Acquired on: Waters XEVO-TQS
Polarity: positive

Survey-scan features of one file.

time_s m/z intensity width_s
209 308.815 2.3e6 29
209 148.282 2.3e6 10
209 235.179 2.3e6 14
209 149.371 2.2e6 14
209 122.539 2.1e6 18
209 219.042 2.0e6 27
209 171.976 1.9e6 14
211 221.796 4.0e6 59
211 295.689 3.8e6 22
211 236.587 3.7e6 10
211 160.962 3.6e6 57
211 327.320 3.5e6 12
211 117.928 3.0e6 18
211 87.700 2.9e6 22
211 150.267 2.7e6 10
211 234.538 2.7e6 8
211 177.419 2.6e6 12
211 147.642 2.6e6 14
211 226.662 2.5e6 27
211 138.869 2.4e6 16
211 221.155 2.2e6 16
213 145.465 2.2e7 14
213 145.529 1.3e7 12
213 147.450 1.2e7 14
213 147.514 6.3e6 16
213 236.523 3.8e6 10
213 227.559 3.5e6 53
213 176.971 3.3e6 43
213 122.218 2.8e6 16
213 149.947 2.7e6 14
213 118.120 2.4e6 18
213 221.283 2.2e6 22
213 122.667 2.1e6 27
213 311.312 1.8e6 14
215 149.883 4.2e6 33
215 88.341 3.6e6 14
215 170.631 3.4e6 75
215 122.731 3.2e6 24
215 150.203 2.9e6 14
215 227.623 2.8e6 8
215 122.795 2.8e6 35
215 118.376 2.8e6 18
215 179.404 2.5e6 14
215 139.189 2.5e6 10
215 55.743 2.2e6 8
215 158.144 2.1e6 12
217 222.500 3.6e6 12
217 216.993 2.7e6 49
217 327.064 2.4e6 14
219 226.726 2.7e6 20
219 327.256 2.6e6 14
219 281.410 2.4e6 14
221 353.379 3.6e6 12
221 87.636 3.0e6 33
221 352.931 2.7e6 14
221 195.157 2.5e6 24
221 311.056 2.1e6 8
223 224.165 3.5e6 39
223 616.069 3.3e6 27
223 353.315 3.2e6 14
223 353.059 3.0e6 12
223 221.668 2.3e6 43
225 292.551 2.3e6 10
227 431.172 2.0e7 6
227 431.492 1.6e7 8
227 430.916 1.3e7 12
227 431.876 6.2e6 12
227 432.388 3.9e6 10
227 114.021 3.8e6 49
227 280.962 3.2e6 63
227 616.774 3.1e6 20
227 195.285 2.6e6 33
229 147.450 1.3e7 16
229 218.978 2.9e6 16
229 293.640 2.8e6 31
229 194.517 2.8e6 20
229 234.474 2.6e6 12
229 194.389 2.4e6 51
229 217.057 2.3e6 43
231 145.400 3.1e7 16
231 144.312 7.1e6 18
231 144.248 5.2e6 12
231 87.764 4.0e6 14
231 73.611 4.0e6 45
231 236.523 4.0e6 14
231 278.337 3.7e6 10
231 194.261 3.4e6 41
231 149.371 3.0e6 12
231 122.859 3.0e6 24
231 161.346 2.9e6 20
231 235.243 2.7e6 14
231 148.090 2.4e6 12
231 222.500 2.1e6 20
231 220.963 2.1e6 22
231 344.095 2.0e6 14
233 145.465 2.1e7 14
233 145.529 9.7e6 14
233 222.116 4.4e6 118
233 278.401 4.0e6 18
233 74.443 3.5e6 10
233 149.307 3.4e6 37
233 177.163 3.3e6 53
233 193.941 3.1e6 53
233 182.414 3.0e6 20
233 177.035 2.7e6 63
233 147.578 2.7e6 10
233 114.213 2.7e6 18
233 216.801 2.5e6 14
233 224.229 2.4e6 29
233 150.459 2.3e6 12
233 194.069 2.3e6 16
233 217.249 2.3e6 14
233 343.967 2.0e6 18
233 344.223 1.9e6 27
236 147.386 1.9e7 16
236 88.341 4.9e6 12
236 194.325 3.9e6 88
236 88.213 3.8e6 80
236 144.184 3.7e6 10
236 117.864 3.4e6 43
236 293.704 3.3e6 20
236 149.435 3.3e6 8
236 171.464 3.3e6 57
236 227.623 3.2e6 12
236 221.924 3.0e6 39
236 114.149 2.9e6 59
236 117.736 2.8e6 27
236 114.277 2.8e6 14
236 56.063 2.7e6 8
236 113.893 2.6e6 14
236 114.341 2.6e6 8
236 199.255 2.6e6 24
236 198.999 2.5e6 22
236 199.448 2.5e6 18
236 195.221 2.5e6 20
236 195.349 2.4e6 14
236 160.642 2.4e6 29
236 148.154 2.3e6 10
236 221.219 2.1e6 22
236 68.936 2.1e6 10
238 280.642 7.5e6 16
238 758.513 4.9e6 12
238 222.052 4.0e6 43
238 123.051 3.9e6 41
238 150.203 2.8e6 14
238 281.410 2.7e6 43
238 158.144 2.4e6 22
238 122.218 2.2e6 14
240 293.128 6.0e6 235
240 294.536 3.3e6 37
240 171.528 3.0e6 49
240 283.267 2.1e6 12
242 199.063 3.4e6 31
242 218.914 2.0e6 12
244 122.603 3.6e6 24
244 353.315 3.1e6 10
244 353.443 2.6e6 14
246 293.960 2.9e6 14
246 352.803 2.8e6 8
246 223.333 1.9e6 8
248 194.197 3.2e6 88
248 221.732 2.8e6 14
248 219.234 2.5e6 12
248 283.139 2.2e6 10
248 352.931 2.1e6 8
250 117.928 3.3e6 33
250 281.218 2.7e6 69
250 223.909 2.5e6 12
250 283.075 2.3e6 22
252 160.898 3.9e6 18
252 179.148 3.6e6 33
252 344.351 3.1e6 24
252 278.273 2.9e6 12
252 281.090 2.6e6 29
252 198.935 2.4e6 10
252 198.871 2.4e6 14
254 145.529 9.6e6 14
254 88.085 5.2e6 124
254 179.084 5.0e6 16
254 88.020 4.9e6 100
254 161.282 3.9e6 77
254 149.051 3.8e6 39
254 150.075 3.3e6 24
254 178.636 3.0e6 12
254 149.883 2.9e6 22
254 295.689 2.7e6 18
254 179.212 2.7e6 53
254 178.828 2.6e6 35
254 149.371 2.5e6 12
254 194.453 2.4e6 14
254 73.547 2.2e6 16
256 147.450 1.1e7 14
256 171.464 4.4e6 18
256 88.149 4.0e6 29
256 160.706 3.8e6 55
256 179.276 3.7e6 14
256 238.252 3.5e6 51
256 144.184 3.4e6 10
256 100.445 3.3e6 10
256 123.179 3.2e6 37
